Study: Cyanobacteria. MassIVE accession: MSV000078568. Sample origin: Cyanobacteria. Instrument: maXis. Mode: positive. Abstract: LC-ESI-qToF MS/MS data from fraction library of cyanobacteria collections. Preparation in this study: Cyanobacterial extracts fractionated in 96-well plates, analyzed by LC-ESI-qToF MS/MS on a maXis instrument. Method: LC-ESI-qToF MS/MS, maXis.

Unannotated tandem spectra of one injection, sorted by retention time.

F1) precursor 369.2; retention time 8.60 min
301.2/100 | 302.2/18 | 369.3/17 | 369.3/17 | 369.4/12 | 171.1/11 | 366.9/11 | 367.2/10 | 343.2/9 | 369.2/9

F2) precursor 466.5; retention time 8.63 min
466.5/100 | 466.3/22 | 387.3/6 | 426.9/5 | 294.7/5 | 242.3/5 | 466.8/5 | 245.0/4 | 462.2/4 | 179.1/4

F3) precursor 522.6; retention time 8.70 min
522.6/100 | 371.2/7 | 87.8/6 | 270.3/5 | 385.4/5 | 204.9/5 | 301.2/5 | 522.2/5 | 159.0/4 | 394.3/4

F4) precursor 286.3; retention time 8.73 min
286.3/100 | 284.3/11 | 220.9/4 | 151.1/4 | 268.3/4 | 267.2/4 | 286.1/3 | 270.3/3 | 118.2/3 | 218.9/3

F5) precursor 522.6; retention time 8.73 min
522.6/100 | 261.1/5 | 439.0/5 | 519.4/5 | 273.3/5 | 262.9/5 | 413.3/5 | 421.4/5 | 483.5/5 | 497.3/5

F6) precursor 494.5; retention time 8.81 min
494.6/100 | 288.9/9 | 231.0/7 | 242.3/6 | 289.0/6 | 494.3/6 | 160.0/6 | 194.1/6 | 389.8/6 | 214.9/5

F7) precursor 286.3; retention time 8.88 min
284.3/100 | 286.3/96 | 220.9/7 | 268.3/4 | 70.0/3 | 125.6/3 | 284.2/3 | 82.1/3 | 132.3/3 | 248.4/3

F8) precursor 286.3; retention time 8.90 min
286.3/100 | 284.3/78 | 85.4/4 | 269.2/3 | 284.5/3 | 179.0/3 | 97.1/3 | 283.7/3 | 214.0/3 | 220.9/3

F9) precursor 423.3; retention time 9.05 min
423.3/100 | 288.9/16 | 161.8/10 | 376.3/10 | 201.0/9 | 133.1/9 | 423.2/9 | 163.1/8 | 322.1/8 | 156.1/8

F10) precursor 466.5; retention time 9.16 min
466.5/100 | 370.1/7 | 466.3/6 | 294.9/6 | 351.2/6 | 228.0/5 | 466.9/5 | 399.2/5 | 402.2/5 | 390.2/5

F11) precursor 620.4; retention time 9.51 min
620.4/100 | 617.9/15 | 227.0/7 | 545.4/7 | 618.4/7 | 265.2/7 | 358.3/7 | 564.7/7 | 553.8/6 | 586.4/6

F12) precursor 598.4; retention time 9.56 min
598.4/100 | 227.0/17 | 362.9/10 | 596.4/8 | 430.9/7 | 177.1/7 | 246.1/6 | 596.5/6 | 590.8/6 | 459.3/6

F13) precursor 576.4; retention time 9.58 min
576.4/100 | 199.1/18 | 371.2/10 | 442.9/10 | 507.9/9 | 404.9/9 | 238.9/9 | 528.8/9 | 177.1/8 | 372.2/8

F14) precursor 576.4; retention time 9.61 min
576.4/100 | 576.0/10 | 573.4/10 | 159.0/9 | 226.9/8 | 381.2/8 | 566.9/8 | 426.1/7 | 402.8/7 | 306.9/6

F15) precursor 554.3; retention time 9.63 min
554.4/100 | 159.0/14 | 543.9/13 | 352.9/11 | 551.3/10 | 276.2/9 | 551.9/9 | 243.2/9 | 60.0/8 | 210.6/8

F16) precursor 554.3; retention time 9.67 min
554.4/100 | 430.9/10 | 543.4/7 | 551.9/6 | 243.2/6 | 552.6/6 | 294.9/5 | 551.6/5 | 359.3/5 | 554.7/5

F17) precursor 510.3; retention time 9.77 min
508.6/100 | 510.3/66 | 510.6/10 | 510.6/8 | 507.6/6 | 277.2/6 | 391.2/6 | 178.6/6 | 308.9/6 | 510.3/6

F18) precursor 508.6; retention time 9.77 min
508.6/100 | 503.1/9 | 57.1/9 | 506.3/8 | 123.0/8 | 439.2/7 | 120.0/7 | 289.0/7 | 320.2/7 | 499.4/7

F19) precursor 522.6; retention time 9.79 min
522.6/100 | 270.3/3 | 184.9/1 | 456.8/1 | 520.6/1 | 489.3/1 | 522.8/1 | 488.8/1 | 400.8/1 | 434.9/1

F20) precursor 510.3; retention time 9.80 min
508.6/100 | 510.3/56 | 510.6/16 | 474.3/8 | 63.7/7 | 329.2/7 | 372.2/6 | 373.2/6 | 481.8/6 | 507.7/6

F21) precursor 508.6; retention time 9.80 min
508.6/100 | 372.2/12 | 508.7/9 | 72.0/8 | 226.9/8 | 505.8/7 | 449.8/7 | 256.3/7 | 371.2/7 | 392.2/7

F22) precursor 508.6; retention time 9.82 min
508.6/100 | 371.1/14 | 308.9/14 | 306.9/13 | 374.2/12 | 422.1/11 | 358.7/9 | 71.2/9 | 233.1/9 | 354.9/9

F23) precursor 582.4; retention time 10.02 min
582.4/100 | 582.6/11 | 227.0/9 | 46.1/9 | 442.9/7 | 108.0/7 | 554.9/7 | 362.9/7 | 580.4/7 | 159.0/6

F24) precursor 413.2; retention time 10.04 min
413.3/100 | 410.5/16 | 411.5/10 | 301.1/7 | 255.0/4 | 411.3/4 | 413.4/3 | 342.2/3 | 371.2/2 | 410.3/2

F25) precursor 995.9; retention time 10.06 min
522.6/100 | 523.6/48 | 566.9/13 | 341.2/12 | 592.8/12 | 900.2/11 | 520.3/10 | 396.9/9 | 452.4/9 | 381.8/9

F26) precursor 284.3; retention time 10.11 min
284.3/100 | 282.3/4 | 216.9/3 | 268.3/2 | 141.2/2 | 205.0/2 | 144.6/2 | 275.5/2 | 109.6/2 | 223.6/2

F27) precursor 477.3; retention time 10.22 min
477.3/100 | 338.9/93 | 475.3/67 | 475.4/65 | 444.8/59 | 437.1/57 | 474.8/56 | 273.2/52 | 366.9/51 | 457.1/49

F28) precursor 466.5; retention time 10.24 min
466.5/100 | 466.3/11 | 374.2/4 | 401.3/4 | 461.2/4 | 343.9/3 | 296.8/3 | 425.1/3 | 437.9/3 | 352.8/3

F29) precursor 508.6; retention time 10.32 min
508.6/100 | 146.1/5 | 296.3/5 | 257.3/5 | 373.7/5 | 504.9/5 | 506.4/5 | 306.9/4 | 437.5/4 | 464.2/4

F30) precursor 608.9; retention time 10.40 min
336.9/100 | 608.9/89 | 284.4/68 | 200.9/64 | 606.4/63 | 282.3/61 | 584.3/61 | 585.1/60 | 576.9/57 | 226.3/56

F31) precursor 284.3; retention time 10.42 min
284.3/100 | 198.6/6 | 184.1/5 | 238.3/4 | 243.2/4 | 250.2/4 | 279.9/4 | 268.3/4 | 233.9/3 | 275.4/3

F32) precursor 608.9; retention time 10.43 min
605.4/100 | 226.9/88 | 608.9/67 | 175.1/63 | 222.6/60 | 252.9/60 | 440.1/60 | 607.2/57 | 374.1/56 | 214.1/55

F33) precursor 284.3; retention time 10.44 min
284.3/100 | 273.5/2 | 135.1/2 | 137.2/2 | 171.9/2 | 246.3/2 | 274.3/2 | 203.9/2 | 243.9/2 | 267.7/2

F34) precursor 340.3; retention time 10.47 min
340.4/100 | 338.3/14 | 185.9/10 | 279.7/10 | 275.1/10 | 113.0/9 | 273.2/9 | 340.2/8 | 281.4/8 | 125.9/8

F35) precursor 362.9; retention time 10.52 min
227.0/100 | 159.0/57 | 361.2/14 | 362.7/9 | 91.0/8 | 360.3/7 | 228.0/6 | 160.0/6 | 363.2/6 | 215.2/5

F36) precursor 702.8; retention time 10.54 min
430.9/100 | 226.9/72 | 159.0/48 | 362.9/32 | 498.9/27 | 294.9/21 | 431.9/17 | 430.4/16 | 702.9/16 | 632.8/12

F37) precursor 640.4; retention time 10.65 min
640.4/100 | 227.0/18 | 446.3/8 | 441.0/8 | 469.3/8 | 472.9/8 | 611.4/8 | 305.1/8 | 160.0/8 | 311.3/8

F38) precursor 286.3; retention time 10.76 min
286.3/100 | 284.3/22 | 171.1/9 | 221.0/9 | 286.2/7 | 268.3/7 | 275.6/7 | 284.3/6 | 260.5/5

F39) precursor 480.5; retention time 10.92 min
480.5/100 | 62.9/10 | 254.3/10 | 184.9/9 | 257.3/9 | 439.3/8 | 384.2/8 | 460.9/8 | 277.1/8 | 344.9/8

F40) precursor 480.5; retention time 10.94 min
480.5/100 | 320.9/7 | 254.3/7 | 270.3/7 | 328.4/6 | 316.0/6 | 366.8/6 | 259.2/5 | 273.2/5 | 415.0/5

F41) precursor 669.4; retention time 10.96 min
669.5/100 | 362.9/55 | 227.0/42 | 430.9/37 | 498.9/15 | 566.9/14 | 667.5/12 | 432.9/11 | 634.9/9 | 363.9/9

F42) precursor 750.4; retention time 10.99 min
709.4/100 | 711.4/68 | 226.9/63 | 710.4/55 | 430.9/20 | 362.9/20 | 159.0/17 | 712.4/17 | 746.8/14 | 748.8/12

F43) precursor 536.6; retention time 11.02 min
536.6/100 | 284.3/14 | 282.3/11 | 534.6/11 | 254.3/9 | 268.3/9 | 533.8/9 | 492.6/8 | 282.3/8 | 116.1/8

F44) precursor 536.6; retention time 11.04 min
536.6/100 | 284.3/15 | 533.8/10 | 534.6/10 | 471.8/9 | 533.5/9 | 465.8/8 | 227.0/8 | 451.8/8 | 533.3/8

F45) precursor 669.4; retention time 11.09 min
669.5/100 | 227.0/16 | 362.9/15 | 430.9/10 | 498.9/6 | 667.0/4 | 634.9/4 | 669.6/4 | 666.7/3 | 159.0/3

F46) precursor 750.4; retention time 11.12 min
709.4/100 | 710.4/67 | 711.4/60 | 712.4/41 | 227.0/12 | 713.4/7 | 693.4/6 | 694.3/5 | 750.4/5 | 320.9/4

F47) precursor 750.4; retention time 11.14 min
709.4/100 | 711.4/53 | 710.4/47 | 712.4/16 | 227.0/9 | 693.3/5 | 713.4/4 | 430.9/3 | 159.0/3 | 714.4/2

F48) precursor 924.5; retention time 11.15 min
537.2/100 | 924.6/66 | 538.2/61 | 227.0/48 | 645.3/43 | 646.3/39 | 613.2/38 | 922.0/22 | 614.2/19 | 305.2/13

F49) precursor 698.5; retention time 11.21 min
227.0/100 | 430.9/58 | 566.9/38 | 498.9/23 | 698.5/23 | 159.0/16 | 362.9/13 | 634.9/12 | 698.8/12 | 294.9/11

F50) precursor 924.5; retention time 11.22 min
537.2/100 | 924.6/47 | 645.3/43 | 613.2/42 | 538.2/33 | 227.0/23 | 646.3/20 | 614.3/20 | 159.0/14 | 647.3/14

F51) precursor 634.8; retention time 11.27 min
430.9/100 | 227.0/81 | 362.9/68 | 159.0/33 | 498.9/27 | 431.9/17 | 294.9/9 | 631.4/9 | 363.9/7 | 499.9/7

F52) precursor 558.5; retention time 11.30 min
558.6/100 | 226.9/24 | 352.9/17 | 556.5/15 | 219.2/13 | 283.3/12 | 556.1/12 | 286.9/10 | 328.8/10 | 515.0/10

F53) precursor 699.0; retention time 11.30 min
227.0/100 | 430.9/66 | 566.9/45 | 699.0/43 | 498.9/23 | 362.9/22 | 159.0/15 | 311.3/15 | 696.6/13 | 345.2/12

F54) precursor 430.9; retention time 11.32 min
227.0/100 | 159.0/36 | 228.0/12 | 105.5/9 | 294.9/8 | 56.4/8 | 264.2/8 | 267.3/8 | 361.0/7 | 431.3/7

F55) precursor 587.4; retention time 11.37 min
587.4/100 | 359.2/24 | 360.2/18 | 587.5/12 | 358.8/11 | 453.2/8 | 552.8/8 | 371.2/8 | 568.6/7 | 288.7/7

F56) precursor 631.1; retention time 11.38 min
227.0/100 | 159.0/63 | 430.9/57 | 362.9/38 | 631.1/26 | 235.1/21 | 498.9/16 | 631.4/16 | 609.8/12 | 122.1/10

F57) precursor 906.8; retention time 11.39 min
227.0/100 | 770.8/31 | 903.6/23 | 702.9/22 | 498.9/20 | 362.9/17 | 566.9/17 | 159.0/14 | 228.0/13 | 904.6/12

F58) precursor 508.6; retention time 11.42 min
508.6/100 | 371.2/7 | 227.0/7 | 159.0/5 | 439.1/4 | 284.3/3 | 506.6/3 | 508.7/3 | 506.5/3 | 256.3/3

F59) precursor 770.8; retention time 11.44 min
227.0/100 | 498.9/31 | 566.9/26 | 430.9/24 | 159.0/23 | 417.0/18 | 473.1/17 | 634.9/14 | 362.9/12 | 474.1/10

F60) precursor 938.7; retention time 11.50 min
227.0/100 | 702.9/27 | 430.9/23 | 362.9/16 | 566.9/14 | 294.9/14 | 465.2/13 | 419.2/13 | 409.2/12 | 576.2/12
